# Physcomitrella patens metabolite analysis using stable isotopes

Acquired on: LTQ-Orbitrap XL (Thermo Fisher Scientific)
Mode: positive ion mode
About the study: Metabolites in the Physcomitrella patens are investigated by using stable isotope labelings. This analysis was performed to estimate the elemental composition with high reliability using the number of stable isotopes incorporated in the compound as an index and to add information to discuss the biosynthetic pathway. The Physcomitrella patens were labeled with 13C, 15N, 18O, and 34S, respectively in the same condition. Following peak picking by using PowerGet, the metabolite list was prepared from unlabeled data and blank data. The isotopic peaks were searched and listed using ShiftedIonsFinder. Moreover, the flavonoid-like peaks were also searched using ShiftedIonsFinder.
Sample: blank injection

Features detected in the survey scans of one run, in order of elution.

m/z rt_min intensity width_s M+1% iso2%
171.149 10.12 1.6e5 74 - -
141.959 10.29 2.4e5 13 - -
195.088 10.77 6.4e5 44 - -
141.959 10.77 2.5e5 36 - -
182.985 10.77 2.0e5 18 - -
141.959 10.98 2.2e5 18 - -
171.149 11.02 1.6e5 34 - -
154.119 11.07 1.1e5 23 - -
141.959 11.33 2.3e5 28 - -
141.959 11.67 2.2e5 10 - -
195.088 11.80 6.5e5 34 - -
141.959 11.93 2.2e5 31 - -
171.149 11.97 1.5e5 16 - -
154.119 11.97 1.5e5 75 - -
262.172 11.97 1.2e5 91 6 -
370.226 11.97 3.9e4 75 - -
186.956 12.02 1.1e5 98 - -
141.959 12.10 2.0e5 15 - -
195.088 12.27 6.3e5 96 - -
186.956 12.49 1.1e5 31 - -
171.149 12.75 1.7e5 41 - -
182.985 12.88 2.6e5 34 - -
268.061 12.96 3.8e4 452 - -
233.980 13.05 5.9e4 455 - -
149.045 13.18 8.8e4 49 3 7
250.051 13.22 9.3e4 318 - -
182.985 13.40 2.8e5 34 - -
158.961 13.40 7.2e4 44 3 -
158.003 13.44 6.2e4 39 - -
141.959 13.48 1.6e5 18 - -
196.154 13.57 5.8e4 23 8 -
141.959 13.83 1.5e5 39 - -
182.985 13.96 2.8e5 44 - -
172.956 13.96 3.8e4 1509 - -
199.975 14.00 7.6e4 1437 5 -
232.980 14.13 9.1e5 496 6 3
186.956 14.13 1.3e5 16 - -
158.961 14.13 8.4e4 16 3 -
158.003 14.13 6.5e4 13 - -
230.985 14.13 5.3e4 498 - -
186.956 14.31 1.2e5 13 - -
141.959 14.48 1.4e5 18 - -
171.149 14.57 1.7e5 107 - -
158.003 14.70 7.7e4 34 - -
171.149 14.83 1.8e5 21 - -
186.956 14.83 1.3e5 21 - -
158.961 15.04 9.0e4 67 - -
195.088 15.13 6.2e5 145 - -
182.985 15.17 2.7e5 36 - -
141.959 15.17 1.3e5 49 - -
240.181 15.22 6.7e4 13 11 -
195.123 15.22 6.0e4 15 8 -
182.985 15.43 2.6e5 26 - -
158.003 15.43 9.1e4 57 - -
254.160 15.47 4.7e4 13 10 -
186.956 15.86 1.6e5 80 - -
141.959 15.86 1.3e5 34 - -
158.003 15.90 9.9e4 21 - -
802.440 15.99 6.1e4 8 - -
235.153 15.99 4.9e4 10 - -
343.207 15.99 4.1e4 10 - -
154.119 16.03 1.8e5 16 4 -
262.172 16.03 1.6e5 13 6 -
370.226 16.03 4.6e4 10 - -
158.961 16.16 1.1e5 21 - -
195.088 16.20 5.8e5 41 - -
182.985 16.42 2.6e5 47 - -
171.149 16.42 2.0e5 67 - -
141.959 16.42 1.2e5 57 - -
158.003 16.42 1.0e5 31 - -
284.207 16.51 7.8e4 13 12 4
239.149 16.51 5.1e4 13 - -
256.176 16.51 4.4e4 13 - -
158.003 16.68 1.1e5 44 - -
186.956 16.72 1.7e5 41 - -
158.961 16.72 1.1e5 57 - -
298.186 16.77 7.1e4 10 10 -
195.088 16.90 5.8e5 36 - -
171.149 17.15 1.8e5 44 - -
154.119 17.24 8.9e4 23 5 -
262.172 17.24 7.1e4 44 6 8
141.959 17.28 1.1e5 10 - -
300.202 17.50 1.3e5 13 11 -
141.959 17.50 1.1e5 16 - -
328.233 17.50 9.9e4 10 14 -
283.175 17.50 5.7e4 13 13 -
158.961 17.54 1.2e5 31 4 -
135.102 17.54 8.5e4 21 - -
135.102 17.72 1.4e5 18 6 -
180.159 17.72 4.9e4 39 8 -
195.088 17.80 5.9e5 49 - -
158.961 17.80 1.4e5 16 - -
158.003 17.80 1.2e5 16 - -
141.959 17.80 1.0e5 21 - -
342.212 17.85 4.1e4 10 - -
314.181 17.85 4.0e4 10 - -
186.956 18.11 1.7e5 75 - -
186.956 18.28 1.9e5 60 4 -
141.959 18.28 1.0e5 49 - -
158.961 18.32 1.2e5 52 - -
344.228 18.37 1.9e5 10 16 -
372.259 18.37 5.9e4 10 17 -
327.201 18.37 4.1e4 10 - -
195.088 18.45 5.7e5 21 - -
171.149 18.54 1.8e5 8 - -
158.003 18.54 1.3e5 60 - -
182.985 18.58 2.3e5 36 - -
227.983 18.71 5.5e4 829 - -
358.207 18.71 4.8e4 10 - -
386.239 18.71 3.7e4 10 - -
201.008 18.76 4.1e4 930 - -
141.959 18.89 1.0e5 21 - -
388.254 19.10 2.3e5 10 17 -
158.003 19.10 1.3e5 18 - -
416.286 19.10 6.2e4 10 22 -
195.088 19.19 6.2e5 132 - -
171.149 19.19 1.9e5 116 - -
262.172 19.19 6.3e4 67 - -
186.956 19.23 2.0e5 31 - -
141.959 19.23 1.0e5 21 - -
154.119 19.23 7.8e4 41 4 -
219.170 19.23 5.5e4 10 - -
174.113 19.23 4.1e4 10 - -
158.961 19.31 1.3e5 21 - -
402.233 19.49 3.8e4 13 - -
158.003 19.66 1.1e5 8 - -
154.119 19.70 7.2e4 31 - -
460.312 19.70 6.4e4 10 21 -
432.281 19.75 2.0e5 13 18 -
182.985 19.83 2.0e5 23 - -
158.961 20.00 1.2e5 36 - -
158.003 20.00 1.1e5 23 - -
141.959 20.09 1.0e5 44 - -
446.260 20.09 4.5e4 13 - -
182.985 20.22 2.2e5 54 - -
158.961 20.22 1.3e5 39 - -
476.307 20.31 2.2e5 10 21 -
171.149 20.31 1.7e5 16 - -
504.338 20.31 3.8e4 10 26 -
158.003 20.35 1.2e5 23 - -
141.958 20.35 9.1e4 23 - -
238.201 20.39 5.5e4 36 12 -
158.003 20.57 1.2e5 29 - -
490.286 20.65 4.5e4 10 - -
520.333 20.78 2.3e5 10 24 -
158.961 20.91 1.3e5 26 - -
199.988 20.91 6.5e4 876 - -
182.985 21.21 2.3e5 49 - -
564.359 21.21 2.1e5 10 25 -
290.196 21.21 4.0e4 21 14 -
141.958 21.26 1.1e5 49 - -
158.003 21.30 1.2e5 28 - -
276.180 21.30 4.0e4 10 - -
195.087 21.34 6.2e5 192 - -
171.149 21.34 1.7e5 26 - -
158.961 21.34 1.2e5 51 - -
302.020 21.34 7.4e4 454 - -
608.385 21.60 7.5e4 10 31 -
149.045 21.60 7.2e4 157 - -
186.956 21.64 1.7e5 52 - -
171.149 21.69 1.8e5 67 - -
233.186 21.90 3.6e5 13 - -
170.117 21.90 1.1e5 13 - -
290.196 21.90 3.9e4 20 20 -
182.985 21.94 2.2e5 20 - -
158.003 21.94 1.2e5 36 - -
652.411 21.94 4.8e4 10 27 -
186.956 22.07 1.9e5 82 - -
306.999 22.07 1.1e5 540 - -
386.015 22.07 6.3e4 211 - -
141.958 22.11 9.9e4 25 - -
318.191 22.24 8.0e4 21 15 -
149.045 22.32 6.8e4 220 - -
154.118 22.41 6.0e4 13 - -
262.172 22.41 5.3e4 13 - -
182.985 22.45 2.2e5 49 - -
141.958 22.45 1.0e5 44 3 -
171.149 22.84 1.7e5 33 - -
182.985 22.88 2.0e5 21 - -
141.958 23.05 9.5e4 26 - -
158.961 23.10 1.3e5 18 - -
158.003 23.10 1.2e5 13 - -
182.985 23.35 2.0e5 15 - -
199.029 23.40 3.7e4 934 - -
171.149 23.52 1.7e5 28 - -
186.956 23.56 1.5e5 61 - -
158.961 23.56 1.2e5 46 - -
217.191 23.77 7.1e4 15 12 -
172.133 23.77 7.1e4 20 8 -
182.190 23.86 6.7e4 10 13 -
251.185 23.94 6.2e4 56 13 -
241.203 24.15 3.0e5 10 31 -
186.956 24.32 1.4e5 75 - -
195.087 24.36 6.0e5 93 - -
171.149 24.36 1.7e5 40 - -
158.961 24.36 1.1e5 48 - -
141.958 24.36 9.7e4 76 4 -
202.144 24.45 4.9e4 10 - -
141.958 24.70 9.4e4 15 - -
171.149 24.91 1.6e5 20 - -
158.961 25.03 1.1e5 67 - -
171.149 25.24 1.6e5 12 - -
158.003 25.24 1.2e5 72 - -
141.958 25.24 9.7e4 123 - -
195.087 25.61 5.9e5 151 - -
171.149 25.61 1.6e5 105 - -
186.956 25.98 1.3e5 20 - -
158.961 25.98 1.0e5 35 - -
182.985 26.19 1.9e5 30 - -
158.003 26.19 1.2e5 30 - -
163.133 26.35 1.5e5 12 8 -
182.985 26.64 2.0e5 29 - -
309.227 26.72 3.7e4 27 16 6
158.003 26.80 1.1e5 31 - -
224.063 26.80 8.6e4 163 - -
216.159 26.88 7.0e4 10 13 -
261.217 26.88 3.8e4 10 - -
252.217 27.08 7.4e5 12 12 1
207.159 27.08 6.3e5 12 11 1
224.185 27.08 3.7e5 12 12 -
151.096 27.08 3.8e4 17 - -
182.985 27.12 2.0e5 34 - -
171.149 27.12 1.4e5 17 - -
141.958 27.12 8.9e4 19 4 -
171.149 27.36 1.4e5 63 - -
158.003 27.36 1.2e5 15 - -
182.985 27.40 2.0e5 17 - -
186.956 27.40 1.4e5 60 - -
141.958 27.68 8.8e4 27 - -
182.985 27.72 1.9e5 19 - -
158.003 27.72 1.1e5 24 - -
141.958 28.01 9.0e4 34 - -
195.087 28.17 5.6e5 17 - -
182.985 28.17 1.8e5 19 - -
186.956 28.17 1.2e5 37 - -
158.003 28.21 1.1e5 27 - -
195.087 28.45 5.1e5 130 - -
182.985 28.45 1.9e5 27 - -
186.956 28.45 1.4e5 15 - -
171.149 28.45 1.3e5 20 - -
158.961 28.45 9.8e4 157 - -
280.227 28.45 5.6e4 10 - -
219.174 28.53 3.6e4 10 15 -
171.149 28.66 1.2e5 29 - -
186.956 28.66 1.2e5 26 - -
225.060 28.66 8.3e4 202 - -
110.020 28.69 5.7e4 927 - -
158.003 28.73 1.1e5 41 - -
158.003 29.09 1.0e5 24 - -
225.060 29.09 9.3e4 216 - -
171.149 29.33 1.3e5 22 - -
158.003 29.37 9.9e4 12 - -
223.063 29.45 9.2e5 268 6 1
224.063 29.45 1.4e5 337 6 -
158.003 29.49 9.8e4 19 - -
141.958 29.57 9.2e4 142 - -
102.091 29.57 3.8e4 108 - -
182.985 29.77 2.0e5 120 - -
264.232 30.21 3.7e5 12 18 -
219.174 30.21 6.5e4 12 - -
308.258 30.25 5.1e4 10 - -
223.063 30.41 8.1e5 81 - -
171.149 30.45 1.1e5 32 - -
195.087 30.54 4.6e5 29 - -
336.253 30.66 3.9e4 10 19 -
154.118 30.74 1.1e5 7 - -
235.153 30.74 5.4e4 7 - -
262.172 30.78 9.3e4 10 - -
232.980 31.31 9.9e4 100 6 -
182.985 31.43 2.3e5 73 - -
141.958 31.47 9.9e4 66 3 -
244.190 31.55 7.6e4 12 13 -
223.063 31.76 5.7e5 265 - -
195.087 31.80 4.2e5 156 - -
186.956 31.80 9.1e4 64 - -
158.003 31.80 8.1e4 287 - -
182.985 31.84 2.0e5 12 - -
171.149 31.84 9.4e4 260 - -
186.956 32.33 8.6e4 62 4 -
445.317 32.46 5.3e4 10 - -
343.295 32.87 3.9e4 10 - -
529.384 32.99 1.5e5 10 31 -
154.990 33.08 4.9e4 889 - -
182.985 33.16 2.0e5 42 - -
186.956 33.20 1.1e5 163 - -
141.958 33.49 8.5e4 506 - -
232.980 33.53 4.1e4 15 - -
517.388 33.57 5.9e4 62 27 5
445.330 33.66 3.8e4 47 24 -
334.274 33.74 4.2e4 10 - -
182.985 33.91 1.8e5 35 - -
195.087 34.48 3.5e5 64 - -
182.985 34.69 1.8e5 27 - -
317.196 34.98 5.7e4 10 16 -
230.248 35.10 9.8e4 10 13 -
298.082 35.19 3.8e4 382 10 -
315.093 35.35 7.0e4 413 - -
228.268 35.39 7.4e5 12 15 -
195.088 35.43 3.2e5 211 - -
228.196 35.55 1.4e5 22 14 -
273.253 35.55 1.1e5 25 18 -
297.082 35.59 1.9e5 464 - -
432.238 35.59 1.6e5 12 27 -
182.985 36.14 1.9e5 287 - -
489.357 36.39 3.9e5 43 23 4
364.342 36.43 4.0e4 43 24 -
154.119 36.47 9.2e4 72 - -
562.418 36.47 4.2e4 76 - -
300.217 36.52 4.1e4 13 - -
561.414 36.64 1.5e5 78 - -
262.172 36.64 7.6e4 72 - -
235.153 36.86 5.9e4 69 8 35
432.226 37.01 6.0e4 14 28 -
432.238 37.04 8.5e6 14 26 4
404.207 37.04 1.1e6 10 23 2
387.180 37.04 1.0e6 12 23 2
460.270 37.04 1.7e5 14 28 -
241.567 37.04 5.2e4 10 23 -
487.105 37.04 3.8e4 10 22 -
371.327 37.07 6.6e4 10 26 -
267.123 37.07 6.3e4 12 14 -
790.380 37.07 3.7e4 10 46 -
432.250 37.10 6.1e4 14 31 -
294.264 37.25 1.8e6 20 16 1
249.206 37.25 5.8e5 20 14 1
266.233 37.25 1.2e5 20 14 -
348.326 37.29 4.5e4 9 24 -
533.383 37.79 3.4e5 41 26 4
488.326 37.79 4.1e4 38 26 -
408.369 37.83 4.8e4 38 26 -
385.310 37.83 4.3e4 38 - -
432.238 38.00 2.6e5 13 26 2
387.180 38.00 5.9e4 13 22 -
605.441 38.22 9.5e4 74 28 6
577.410 38.68 1.7e5 36 29 4
357.217 38.68 6.9e4 10 21 -
532.352 38.77 6.0e4 36 23 5
452.395 38.77 3.7e4 36 26 -
432.238 38.77 3.6e4 15 24 -
508.189 38.86 9.1e4 561 - -
195.088 38.98 1.9e5 10 - -
195.088 39.20 1.9e5 39 - -
649.467 39.20 6.3e4 69 33 -
304.300 39.28 1.6e5 10 22 -
621.436 39.41 1.2e5 36 28 5
357.348 39.62 1.9e5 10 24 -
665.462 39.88 8.1e4 33 33 7
341.353 39.88 6.1e4 15 22 -
195.088 39.93 1.9e5 21 - -
182.985 39.97 1.1e5 170 - -
460.270 39.97 3.9e4 13 30 -
693.493 40.01 4.2e4 69 38 -
195.088 40.14 1.9e5 41 - -
454.368 40.14 6.7e4 10 - -
709.488 40.23 4.7e4 36 35 12
288.253 40.35 2.5e5 13 18 -
314.284 40.40 6.9e4 15 24 -
389.112 40.57 1.5e5 618 25 -
468.384 40.87 6.3e4 10 32 -
279.126 40.91 6.1e4 580 - -
195.088 41.13 1.7e5 31 - -
431.385 41.34 3.8e4 82 - -
582.208 41.51 2.3e5 716 - -
399.358 41.51 1.4e5 13 25 -
195.088 41.86 1.8e5 82 - -
471.247 41.86 7.8e4 426 23 -
399.395 42.03 3.7e4 13 21 -
332.331 42.07 7.4e4 10 22 -
583.207 42.33 7.9e4 683 - -
358.368 42.59 7.1e4 13 25 -
584.204 42.59 5.4e4 681 - -
385.379 42.63 3.6e5 13 26 3
223.064 42.67 1.1e5 23 - -
374.363 42.71 5.7e4 10 - -
410.348 42.80 4.1e4 25 22 -
369.384 42.97 1.3e5 15 28 -
404.319 43.01 4.1e4 333 - -
404.301 43.05 4.7e4 15 21 -
326.378 43.10 2.5e5 13 25 -
373.259 43.10 4.4e4 13 - -
463.131 43.73 1.7e5 431 - -
465.128 43.73 3.6e4 416 22 -
195.088 43.77 1.4e5 217 - -
532.355 43.85 1.0e6 39 34 5
487.298 43.85 8.1e4 36 30 6
504.324 43.85 7.1e4 39 32 -
577.413 43.85 6.5e4 36 40 6
200.201 44.26 1.6e5 13 12 -
316.248 44.34 4.8e4 13 15 -
421.291 44.51 5.3e4 20 17 -
464.130 44.55 4.2e4 413 - -
312.363 44.68 4.2e4 15 20 -
440.358 45.15 7.2e4 23 25 -
468.441 45.19 4.0e4 13 - -
518.405 45.19 3.6e4 63 34 -
330.264 45.24 1.3e5 13 15 -
375.322 45.24 7.9e4 13 17 -
480.157 45.24 5.8e4 420 - -
657.227 45.28 1.1e5 643 6 -
361.306 45.40 1.2e5 15 21 -
